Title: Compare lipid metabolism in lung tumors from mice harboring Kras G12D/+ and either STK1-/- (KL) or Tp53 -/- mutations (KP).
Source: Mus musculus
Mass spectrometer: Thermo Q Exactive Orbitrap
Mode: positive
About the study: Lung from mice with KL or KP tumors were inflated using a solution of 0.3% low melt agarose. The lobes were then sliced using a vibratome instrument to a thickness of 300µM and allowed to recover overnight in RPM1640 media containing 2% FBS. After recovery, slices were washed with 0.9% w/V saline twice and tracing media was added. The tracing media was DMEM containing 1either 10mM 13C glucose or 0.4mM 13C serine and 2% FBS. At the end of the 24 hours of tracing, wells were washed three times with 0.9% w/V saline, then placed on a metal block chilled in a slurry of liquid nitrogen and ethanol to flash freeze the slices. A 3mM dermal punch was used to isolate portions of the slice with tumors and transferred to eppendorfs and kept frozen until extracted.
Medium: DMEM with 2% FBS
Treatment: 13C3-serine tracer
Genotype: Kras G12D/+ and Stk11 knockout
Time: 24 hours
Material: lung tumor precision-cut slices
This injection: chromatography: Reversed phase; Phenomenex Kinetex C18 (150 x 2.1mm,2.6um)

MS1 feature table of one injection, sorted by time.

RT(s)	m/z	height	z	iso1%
576	746.497	9.3e5	1	52
576	814.523	8.3e5	1	52
576	880.569	7.2e5	1	55
576	828.538	6.3e6	1	47
576	778.502	1.3e6	1	43
576	850.520	7.1e5	-	-
576	875.584	6.3e5	-	-
577	763.512	9.0e5	1	45
577	673.589	7.4e5	-	-
578	742.502	1.8e6	1	42
578	760.512	1.6e6	1	44
578	791.553	6.7e5	-	-
578	860.542	1.3e6	1	47
579	744.517	4.3e6	1	45
580	604.433	9.7e5	1	35
581	823.657	2.2e6	1	59
581	849.694	1.5e6	1	56
582	622.444	1.2e6	1	31
582	854.554	4.7e6	1	46
582	722.533	5.9e5	1	40
584	797.516	6.0e5	-	-
584	538.423	8.3e5	1	35
584	798.528	7.8e5	-	-
585	878.553	5.7e5	-	-
585	856.570	4.0e6	1	43
585	788.508	5.9e5	-	-
586	787.530	7.1e5	-	-
587	836.542	3.7e6	1	47
587	720.518	8.7e5	1	44
588	845.742	4.9e6	-	-
589	803.543	3.1e6	1	51
589	750.564	1.0e6	1	52
589	676.433	6.5e5	1	40
590	606.476	3.6e6	1	32
590	852.538	3.5e6	1	49
590	798.564	2.1e6	-	-
590	885.549	6.1e5	-	-
591	770.533	5.1e6	1	41
591	772.513	1.3e6	-	-
591	901.543	1.1e6	1	53
